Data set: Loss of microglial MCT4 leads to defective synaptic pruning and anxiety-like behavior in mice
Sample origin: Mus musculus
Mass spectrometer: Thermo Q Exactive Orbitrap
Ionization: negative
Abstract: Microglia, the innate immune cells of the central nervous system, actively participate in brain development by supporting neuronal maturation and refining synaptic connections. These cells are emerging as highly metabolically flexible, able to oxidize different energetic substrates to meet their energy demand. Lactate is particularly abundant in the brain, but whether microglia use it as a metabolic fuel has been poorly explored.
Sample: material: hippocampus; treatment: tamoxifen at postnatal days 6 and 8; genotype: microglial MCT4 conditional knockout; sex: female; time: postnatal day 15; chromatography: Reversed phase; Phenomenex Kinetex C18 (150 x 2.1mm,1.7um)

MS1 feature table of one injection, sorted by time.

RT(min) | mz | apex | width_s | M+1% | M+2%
2.38 | 129.044 | 6.9e3 | 8 | - | -
2.38 | 112.014 | 6.8e3 | 5 | - | -
2.38 | 109.014 | 4.8e3 | 4 | - | -
2.39 | 239.059 | 4.8e4 | 1 | - | -
2.39 | 301.217 | 4.7e4 | 1 | - | -
2.40 | 172.038 | 5.0e3 | 4 | - | -
2.41 | 104.024 | 7.1e4 | 11 | - | -
2.41 | 103.016 | 4.9e4 | 3 | - | -
2.41 | 65.997 | 4.1e4 | 17 | - | -
2.41 | 93.019 | 1.8e4 | 11 | - | -
2.41 | 106.016 | 1.3e4 | 23 | - | -
2.41 | 105.032 | 1.1e4 | 16 | - | -
2.41 | 701.541 | 1.0e4 | 14 | - | -
2.41 | 121.022 | 1.0e4 | 31 | - | -
2.41 | 105.008 | 8.3e3 | 2 | - | -
2.41 | 77.013 | 7.5e3 | 4 | - | -
2.41 | 158.022 | 7.3e3 | 3 | - | -
2.41 | 124.998 | 7.1e3 | 16 | - | -
2.41 | 214.036 | 5.9e3 | 3 | - | -
2.41 | 243.099 | 5.7e3 | 7 | - | -
2.41 | 423.274 | 4.2e4 | 2 | - | -
2.41 | 98.023 | 2.6e4 | 11 | - | -
2.41 | 266.116 | 6.3e3 | 11 | - | -
2.42 | 297.243 | 1.7e4 | 3 | - | -
2.42 | 795.518 | 1.3e4 | 4 | 39 | -
2.42 | 450.296 | 9.4e3 | 16 | - | -
2.42 | 807.517 | 8.6e3 | 8 | 81 | -
2.43 | 213.185 | 4.7e4 | 2 | - | -
2.43 | 769.502 | 3.3e4 | 4 | 48 | 18
2.43 | 187.097 | 2.2e4 | 4 | - | -
2.43 | 789.506 | 1.3e4 | 4 | 57 | -
2.43 | 481.301 | 6.9e3 | 6 | - | -
2.43 | 234.975 | 6.0e3 | 7 | - | -
2.43 | 509.260 | 5.5e3 | 8 | - | -
2.44 | 387.293 | 4.3e4 | 32 | - | -
2.44 | 180.033 | 2.4e4 | 7 | - | -
2.44 | 539.325 | 6.9e3 | 10 | - | -
2.45 | 444.244 | 6.8e4 | 18 | - | -
2.45 | 255.233 | 4.5e4 | 17 | 18 | -
2.45 | 251.201 | 3.8e4 | 3 | - | -
2.45 | 121.028 | 3.5e4 | 9 | - | -
2.45 | 361.278 | 2.6e4 | 31 | - | -
2.45 | 389.350 | 9.2e3 | 34 | - | -
2.45 | 152.001 | 8.9e3 | 11 | - | -
2.45 | 282.252 | 8.1e3 | 17 | - | -
2.45 | 115.002 | 6.7e3 | 8 | - | -
2.45 | 73.028 | 6.2e3 | 10 | - | -
2.45 | 241.108 | 5.5e3 | 5 | - | -
2.45 | 216.853 | 4.5e3 | 3 | - | -
2.46 | 363.210 | 7.2e4 | 2 | - | -
2.46 | 277.217 | 6.4e4 | 2 | 25 | -
2.46 | 171.102 | 5.5e4 | 2 | - | -
2.46 | 763.511 | 4.1e4 | 15 | - | -
2.46 | 389.330 | 3.4e4 | 20 | - | -
2.46 | 524.278 | 3.0e4 | 6 | 30 | -
2.46 | 157.122 | 2.2e4 | 2 | - | -
2.46 | 408.268 | 2.2e4 | 39 | - | -
2.46 | 389.343 | 1.8e4 | 52 | - | -
2.46 | 534.354 | 1.5e4 | 13 | - | -
2.46 | 227.092 | 7.0e3 | 6 | - | -
2.46 | 173.057 | 4.4e3 | 4 | - | -
2.47 | 102.008 | 4.6e4 | 2 | - | -
2.47 | 103.016 | 3.0e4 | 2 | - | -
2.47 | 128.024 | 1.3e4 | 3 | - | -
2.47 | 239.201 | 3.0e4 | 2 | - | -
2.48 | 157.086 | 1.4e4 | 2 | - | -
2.49 | 125.899 | 5.5e3 | 6 | - | -
2.50 | 469.283 | 2.2e4 | 40 | - | -
2.50 | 199.097 | 6.6e3 | 7 | - | -
2.50 | 389.253 | 6.4e3 | 18 | - | -
2.50 | 585.527 | 6.3e3 | 3 | - | -
2.50 | 111.007 | 5.0e3 | 6 | - | -
2.51 | 144.019 | 5.1e4 | 3 | - | -
2.51 | 156.030 | 5.1e4 | 3 | - | -
2.51 | 182.046 | 4.5e4 | 3 | - | -
2.51 | 142.015 | 4.0e4 | 3 | - | -
2.51 | 168.030 | 3.2e4 | 3 | - | -
2.51 | 158.035 | 2.9e4 | 3 | - | -
2.51 | 171.030 | 2.8e4 | 3 | - | -
2.51 | 188.057 | 2.6e4 | 10 | - | -
2.51 | 157.014 | 2.5e4 | 7 | - | -
2.51 | 198.041 | 2.5e4 | 3 | - | -
2.51 | 140.024 | 2.1e4 | 3 | - | -
2.51 | 167.035 | 2.0e4 | 3 | - | -
2.51 | 131.011 | 1.9e4 | 11 | - | -
2.51 | 195.042 | 1.9e4 | 2 | - | -
2.51 | 213.052 | 1.9e4 | 3 | - | -
2.51 | 209.057 | 1.6e4 | 5 | - | -
2.51 | 166.015 | 1.5e4 | 9 | - | -
2.51 | 225.052 | 1.3e4 | 3 | - | -
2.51 | 148.025 | 1.3e4 | 8 | - | -
2.51 | 146.022 | 1.2e4 | 5 | - | -
2.51 | 169.038 | 1.1e4 | 10 | - | -
2.51 | 174.030 | 9.7e3 | 3 | - | -
2.51 | 221.057 | 9.3e3 | 7 | - | -
2.51 | 208.062 | 8.5e3 | 10 | - | -
2.51 | 197.046 | 8.4e3 | 7 | - | -
2.51 | 155.023 | 8.4e3 | 7 | - | -
2.51 | 172.050 | 8.3e3 | 3 | - | -
2.51 | 264.100 | 7.2e3 | 22 | - | -
2.51 | 133.027 | 6.4e3 | 5 | - | -
2.51 | 170.010 | 6.3e3 | 4 | - | -
2.51 | 598.497 | 5.9e3 | 5 | - | -
2.51 | 255.087 | 5.2e3 | 8 | - | -
2.52 | 525.201 | 9.7e3 | 8 | - | -
2.52 | 112.987 | 8.1e3 | 54 | - | -
2.52 | 116.931 | 7.9e3 | 8 | - | -
2.52 | 481.301 | 6.5e3 | 7 | - | -
2.52 | 375.261 | 5.5e3 | 10 | - | -
2.52 | 389.335 | 5.1e4 | 40 | - | -
2.52 | 552.273 | 5.1e4 | 4 | 31 | -
2.52 | 377.290 | 5.0e4 | 58 | - | -
2.52 | 121.028 | 3.7e4 | 10 | - | -
2.52 | 465.306 | 2.1e4 | 32 | - | -
2.52 | 392.319 | 1.6e4 | 33 | - | -
2.52 | 527.253 | 9.8e3 | 28 | - | -
2.52 | 611.329 | 9.1e3 | 31 | - | -
2.52 | 622.541 | 8.2e3 | 5 | - | -
2.52 | 537.382 | 7.8e3 | 9 | - | -
2.52 | 97.578 | 5.0e3 | 9 | - | -
2.53 | 474.386 | 1.7e4 | 58 | - | -
2.53 | 107.995 | 1.1e4 | 9 | - | -
2.53 | 96.019 | 1.1e4 | 9 | - | -
2.53 | 109.998 | 1.0e4 | 9 | - | -
2.53 | 202.036 | 1.0e4 | 5 | - | -
2.53 | 612.385 | 8.2e3 | 34 | - | -
2.53 | 242.985 | 7.5e3 | 33 | - | -
2.53 | 100.014 | 7.1e3 | 8 | - | -
2.53 | 105.019 | 6.7e3 | 9 | - | -
2.53 | 140.009 | 6.4e3 | 5 | - | -
2.53 | 313.165 | 4.7e3 | 4 | - | -
2.54 | 788.522 | 4.6e4 | 18 | - | -
2.54 | 766.531 | 1.6e4 | 17 | - | -
2.54 | 393.296 | 7.3e3 | 7 | - | -
2.54 | 149.993 | 6.1e3 | 11 | - | -
2.54 | 590.338 | 5.7e3 | 5 | - | -
2.55 | 711.505 | 1.0e5 | 2 | 50 | -
2.55 | 762.507 | 8.4e4 | 18 | - | -
2.55 | 399.220 | 7.5e4 | 2 | - | -
2.55 | 341.206 | 5.1e4 | 1 | - | -
2.55 | 392.308 | 5.0e4 | 50 | - | -
2.55 | 123.030 | 4.6e4 | 3 | - | -
2.55 | 777.625 | 4.2e4 | 2 | - | -
2.55 | 103.016 | 3.7e4 | 5 | - | -
2.55 | 135.893 | 3.7e4 | 3 | - | -
2.55 | 180.033 | 3.4e4 | 7 | - | -
2.55 | 109.003 | 3.3e4 | 3 | - | -
2.55 | 121.998 | 3.0e4 | 3 | - | -
2.55 | 441.262 | 1.9e4 | 3 | - | -
2.55 | 588.341 | 1.8e4 | 3 | - | -
2.55 | 137.045 | 1.7e4 | 5 | - | -
2.55 | 480.309 | 1.6e4 | 13 | - | -
2.55 | 84.007 | 1.6e4 | 19 | - | -
2.55 | 429.213 | 1.2e4 | 3 | - | -
2.55 | 786.507 | 1.2e4 | 6 | - | -
2.55 | 91.012 | 1.1e4 | 12 | - | -
2.55 | 834.529 | 1.1e4 | 23 | 72 | -
2.55 | 123.006 | 9.0e3 | 8 | - | -
2.55 | 77.013 | 8.8e3 | 6 | - | -
2.55 | 485.271 | 8.8e3 | 11 | - | -
2.55 | 132.866 | 8.7e3 | 8 | - | -
2.55 | 229.084 | 8.6e3 | 27 | - | -
2.55 | 112.998 | 8.0e3 | 42 | - | -
2.55 | 113.034 | 7.8e3 | 6 | - | -
2.55 | 125.023 | 7.7e3 | 33 | - | -
2.55 | 273.134 | 7.7e3 | 27 | - | -
2.55 | 224.093 | 7.2e3 | 37 | - | -
2.55 | 745.502 | 7.1e3 | 3 | - | -
2.55 | 213.015 | 7.0e3 | 9 | - | -
2.55 | 882.526 | 6.9e3 | 9 | - | -
2.55 | 84.019 | 6.4e3 | 11 | - | -
2.55 | 330.291 | 6.2e3 | 5 | - | -
2.55 | 557.496 | 7.4e4 | 2 | 44 | -
2.57 | 329.248 | 4.6e4 | 2 | - | -
2.57 | 154.027 | 7.9e3 | 4 | - | -
2.58 | 569.328 | 3.8e3 | 4 | - | -
2.59 | 106.043 | 1.9e4 | 11 | - | -
2.59 | 171.041 | 5.9e3 | 2 | - | -
2.59 | 369.258 | 5.2e3 | 3 | - | -
2.59 | 213.076 | 5.1e3 | 3 | - | -
2.60 | 116.932 | 7.2e3 | 2 | - | -
2.60 | 297.243 | 4.9e3 | 2 | - | -
2.60 | 151.061 | 4.6e3 | 4 | - | -
2.60 | 99.044 | 4.3e3 | 5 | - | -
2.61 | 583.512 | 6.1e4 | 3 | 41 | -
2.61 | 349.204 | 9.4e3 | 3 | - | -
2.62 | 500.278 | 2.4e4 | 7 | 29 | -
2.64 | 365.247 | 5.7e4 | 2 | - | -
2.64 | 375.275 | 3.6e4 | 2 | - | -
2.65 | 609.528 | 3.9e4 | 2 | 39 | -
2.65 | 367.244 | 2.2e4 | 2 | - | -
2.65 | 103.016 | 2.2e4 | 2 | - | -
2.65 | 536.381 | 2.0e4 | 8 | - | -
2.65 | 390.291 | 1.9e4 | 9 | - | -
2.65 | 213.015 | 9.0e3 | 16 | - | -
2.65 | 98.396 | 8.1e3 | 4 | - | -
2.65 | 156.000 | 7.9e3 | 4 | - | -
2.65 | 100.002 | 7.5e3 | 15 | - | -
2.65 | 264.100 | 6.5e3 | 3 | - | -
2.65 | 844.606 | 6.5e3 | 14 | - | -
2.65 | 216.853 | 6.2e3 | 5 | - | -
2.65 | 78.917 | 6.1e3 | 9 | - | -
2.65 | 207.011 | 5.6e3 | 7 | - | -
2.65 | 790.561 | 5.6e3 | 6 | - | -
2.65 | 164.020 | 5.4e3 | 10 | - | -
2.65 | 136.890 | 8.7e4 | 3 | - | -
2.65 | 765.527 | 7.4e4 | 18 | - | -
2.65 | 738.508 | 7.0e4 | 18 | 45 | 13
2.65 | 473.384 | 5.4e4 | 34 | - | -
2.65 | 121.028 | 3.9e4 | 3 | - | -
2.65 | 392.283 | 3.1e4 | 8 | - | -
2.65 | 449.294 | 2.9e4 | 28 | - | -
2.65 | 403.324 | 2.6e4 | 57 | - | -
2.65 | 528.272 | 2.4e4 | 3 | - | -
2.65 | 554.346 | 2.2e4 | 18 | - | -
2.65 | 97.328 | 2.0e4 | 35 | - | -
2.65 | 611.383 | 1.7e4 | 31 | - | -
2.65 | 589.335 | 1.6e4 | 12 | - | -
2.65 | 594.374 | 1.5e4 | 24 | - | -
2.65 | 132.899 | 1.5e4 | 3 | - | -
2.65 | 703.597 | 1.4e4 | 17 | - | -
2.65 | 461.349 | 1.3e4 | 48 | - | -
2.65 | 137.890 | 1.2e4 | 5 | - | -
2.65 | 311.295 | 1.1e4 | 2 | - | -
2.65 | 818.591 | 1.1e4 | 11 | - | -
2.65 | 618.484 | 1.0e4 | 9 | - | -
2.65 | 388.297 | 1.0e4 | 30 | - | -
2.65 | 393.312 | 9.5e3 | 40 | - | -
2.65 | 547.421 | 9.3e3 | 21 | - | -
2.65 | 149.993 | 7.8e3 | 3 | - | -
2.65 | 125.899 | 7.5e3 | 11 | - | -
2.65 | 451.324 | 6.7e3 | 15 | - | -
2.65 | 73.028 | 6.6e3 | 7 | - | -
2.65 | 330.291 | 6.2e3 | 9 | - | -
2.65 | 331.140 | 5.7e3 | 15 | - | -
2.65 | 92.926 | 5.5e3 | 7 | - | -
2.65 | 466.309 | 5.4e3 | 12 | - | -
2.65 | 429.213 | 5.3e3 | 2 | - | -
2.65 | 539.326 | 5.0e3 | 2 | - | -
2.65 | 227.092 | 4.7e3 | 4 | - | -
2.66 | 199.097 | 5.4e3 | 12 | - | -
2.67 | 415.306 | 6.1e4 | 2 | 21 | -
2.67 | 391.262 | 2.5e4 | 2 | - | -
2.67 | 401.290 | 1.5e4 | 2 | - | -
2.68 | 156.990 | 5.8e3 | 2 | - | -
2.68 | 369.268 | 5.6e3 | 7 | - | -
2.68 | 74.023 | 5.6e3 | 16 | - | -
2.68 | 271.119 | 5.6e3 | 7 | - | -
2.68 | 99.044 | 5.4e3 | 2 | - | -
2.68 | 172.070 | 5.4e3 | 6 | - | -
2.68 | 193.072 | 5.3e3 | 4 | - | -
2.69 | 390.301 | 2.4e4 | 5 | - | -
2.70 | 569.328 | 5.3e3 | 3 | - | -
2.70 | 165.019 | 5.1e3 | 8 | - | -
2.71 | 571.512 | 2.2e4 | 2 | - | -
2.71 | 187.097 | 5.2e3 | 13 | - | -
2.72 | 540.330 | 9.1e3 | 11 | - | -
2.72 | 811.509 | 5.7e3 | 5 | - | -
2.72 | 315.145 | 4.9e3 | 11 | - | -
2.73 | 641.570 | 9.3e3 | 18 | - | -
2.73 | 555.349 | 7.3e3 | 14 | - | -
2.73 | 115.029 | 6.0e3 | 10 | - | -
2.73 | 117.044 | 5.4e3 | 5 | - | -
2.73 | 116.971 | 5.2e3 | 7 | - | -
2.73 | 115.002 | 5.5e3 | 6 | - | -
2.73 | 239.092 | 5.1e3 | 11 | - | -
2.73 | 143.106 | 4.9e3 | 6 | - | -
2.74 | 121.028 | 4.4e4 | 12 | - | -
2.74 | 103.016 | 3.1e4 | 3 | - | -
2.74 | 102.008 | 3.0e4 | 2 | - | -
2.74 | 109.003 | 1.9e4 | 6 | - | -
2.74 | 98.034 | 1.4e4 | 8 | - | -
2.74 | 530.301 | 8.0e3 | 35 | - | -
2.74 | 116.933 | 7.6e3 | 4 | - | -
2.74 | 207.042 | 7.4e3 | 10 | - | -
2.74 | 109.998 | 6.9e3 | 7 | - | -
2.74 | 156.000 | 6.6e3 | 7 | - | -
2.74 | 241.084 | 6.4e3 | 5 | - | -
2.74 | 155.023 | 6.4e3 | 9 | - | -
2.74 | 129.044 | 6.0e3 | 10 | - | -
2.74 | 179.056 | 5.7e3 | 4 | - | -
2.74 | 176.045 | 5.6e3 | 4 | - | -
2.74 | 123.066 | 5.1e3 | 3 | - | -
2.74 | 215.104 | 5.1e3 | 8 | - | -
2.74 | 118.022 | 4.8e3 | 4 | - | -
2.75 | 267.233 | 4.7e4 | 4 | 20 | -
2.75 | 169.086 | 5.0e3 | 10 | - | -
2.77 | 390.301 | 3.0e4 | 6 | - | -
2.77 | 797.533 | 2.1e4 | 5 | 54 | -
2.77 | 389.275 | 1.9e4 | 10 | - | -
2.77 | 701.539 | 5.5e3 | 6 | - | -
2.77 | 298.156 | 5.4e3 | 4 | - | -
2.77 | 313.165 | 4.8e3 | 12 | - | -
2.77 | 125.899 | 7.0e3 | 10 | - | -
2.77 | 93.044 | 6.6e3 | 8 | - | -
2.77 | 84.019 | 5.5e3 | 6 | - | -
2.77 | 213.149 | 5.0e3 | 3 | - | -
2.77 | 240.077 | 5.0e3 | 9 | - | -
2.77 | 223.118 | 4.1e3 | 3 | - | -
2.77 | 462.351 | 3.8e3 | 5 | - | -
2.78 | 99.044 | 5.4e3 | 6 | - | -
2.79 | 237.098 | 4.8e3 | 10 | - | -
2.79 | 155.070 | 4.4e3 | 3 | - | -
2.80 | 810.506 | 1.2e4 | 19 | - | -
2.81 | 419.151 | 6.2e3 | 7 | - | -
2.81 | 157.086 | 4.1e3 | 7 | - | -
2.82 | 145.027 | 6.8e3 | 10 | - | -
2.82 | 187.025 | 5.7e3 | 6 | - | -
2.82 | 154.040 | 5.2e3 | 10 | - | -
2.82 | 237.052 | 4.6e3 | 3 | - | -
2.82 | 790.561 | 4.2e3 | 3 | - | -
2.82 | 235.073 | 4.1e3 | 4 | - | -
2.82 | 251.105 | 5.5e3 | 4 | - | -
2.82 | 199.097 | 5.4e3 | 5 | - | -
2.82 | 174.030 | 5.2e3 | 5 | - | -
2.82 | 110.974 | 4.1e3 | 6 | - | -
2.83 | 389.330 | 2.5e4 | 36 | - | -
2.83 | 811.511 | 6.2e3 | 3 | - | -
2.83 | 112.014 | 5.9e3 | 4 | - | -
2.83 | 136.990 | 4.5e3 | 9 | - | -
2.86 | 537.382 | 5.3e3 | 9 | - | -
2.87 | 521.390 | 9.1e3 | 37 | - | -
2.87 | 369.258 | 6.9e3 | 13 | - | -
2.87 | 172.957 | 6.4e3 | 11 | - | -
2.87 | 216.853 | 6.0e3 | 7 | - | -
2.87 | 844.606 | 5.0e3 | 4 | - | -
2.87 | 229.084 | 6.5e3 | 15 | - | -
2.87 | 429.213 | 4.1e3 | 8 | - | -
2.89 | 141.019 | 9.8e4 | 2 | - | -
2.89 | 158.010 | 1.5e4 | 13 | - | -
2.90 | 211.037 | 5.7e3 | 11 | - | -
2.90 | 417.340 | 8.6e4 | 6 | 27 | -
2.90 | 301.238 | 6.2e4 | 2 | - | -
2.90 | 121.028 | 3.5e4 | 2 | - | -
2.90 | 495.318 | 9.9e3 | 2 | - | -
2.90 | 613.559 | 8.1e3 | 4 | - | -
2.90 | 224.093 | 5.8e3 | 5 | - | -
2.91 | 729.624 | 3.7e4 | 2 | 47 | -
2.91 | 128.011 | 2.2e4 | 14 | - | -
2.91 | 172.050 | 8.8e3 | 14 | - | -
2.91 | 129.044 | 7.1e3 | 7 | - | -
2.91 | 369.267 | 5.6e3 | 8 | - | -
2.91 | 223.037 | 5.3e3 | 3 | - | -
2.92 | 119.024 | 3.5e4 | 10 | - | -
2.92 | 168.030 | 2.5e4 | 14 | - | -
2.92 | 158.035 | 1.9e4 | 10 | - | -
2.92 | 140.024 | 1.8e4 | 6 | - | -
2.92 | 208.062 | 7.2e3 | 10 | - | -
2.92 | 97.064 | 7.0e3 | 24 | - | -
2.92 | 142.023 | 5.8e3 | 4 | - | -
2.92 | 226.073 | 5.5e3 | 4 | - | -
2.93 | 119.035 | 3.7e4 | 11 | - | -
2.93 | 93.019 | 1.9e4 | 11 | - | -
2.93 | 131.011 | 1.5e4 | 14 | - | -
2.93 | 125.899 | 8.9e3 | 6 | - | -
2.93 | 116.931 | 7.7e3 | 8 | - | -
2.93 | 160.038 | 7.1e3 | 10 | - | -
2.93 | 151.061 | 6.8e3 | 7 | - | -
2.93 | 145.038 | 6.6e3 | 13 | - | -
2.93 | 242.985 | 6.6e3 | 7 | - | -
2.93 | 149.082 | 6.6e3 | 10 | - | -
2.93 | 174.030 | 6.5e3 | 3 | - | -
2.93 | 224.057 | 6.5e3 | 3 | - | -
2.93 | 122.071 | 6.4e3 | 6 | - | -
2.93 | 122.054 | 6.2e3 | 9 | - | -
2.93 | 174.066 | 6.1e3 | 17 | - | -
2.93 | 201.052 | 5.2e3 | 5 | - | -
2.94 | 73.028 | 5.4e3 | 14 | - | -
2.94 | 377.236 | 6.9e4 | 2 | 20 | -
2.94 | 327.254 | 3.6e4 | 2 | - | -
2.94 | 317.225 | 3.2e4 | 2 | - | -
2.94 | 443.355 | 1.9e4 | 2 | - | -
2.94 | 755.641 | 1.7e4 | 2 | - | -
2.94 | 85.003 | 1.1e4 | 10 | - | -
2.94 | 96.019 | 1.1e4 | 17 | - | -
2.94 | 139.025 | 1.0e4 | 6 | - | -
2.94 | 109.998 | 9.0e3 | 17 | - | -
2.94 | 112.014 | 7.9e3 | 11 | - | -
2.94 | 146.022 | 7.7e3 | 10 | - | -
2.94 | 363.250 | 7.4e3 | 5 | - | -
2.94 | 115.029 | 6.9e3 | 11 | - | -
2.94 | 100.014 | 6.4e3 | 6 | - | -
2.94 | 167.020 | 6.3e3 | 4 | - | -
2.95 | 747.516 | 9.9e4 | 14 | 38 | 9
2.95 | 82.039 | 3.6e4 | 10 | - | -
2.95 | 80.024 | 2.3e4 | 13 | - | -
2.95 | 207.042 | 1.0e4 | 9 | - | -
2.95 | 485.271 | 7.9e3 | 8 | - | -
2.95 | 145.027 | 7.7e3 | 10 | - | -
2.95 | 135.038 | 7.2e3 | 11 | - | -
2.95 | 191.093 | 6.7e3 | 9 | - | -
2.95 | 250.084 | 6.3e3 | 5 | - | -
2.95 | 160.934 | 6.2e3 | 5 | - | -
2.95 | 74.023 | 5.2e3 | 3 | - | -
2.96 | 96.008 | 2.3e4 | 13 | - | -
2.96 | 107.995 | 8.4e3 | 10 | - | -
2.96 | 680.549 | 7.0e3 | 12 | - | -
2.96 | 149.993 | 7.0e3 | 23 | - | -
2.96 | 193.072 | 7.0e3 | 9 | - | -
2.96 | 298.156 | 6.5e3 | 18 | - | -
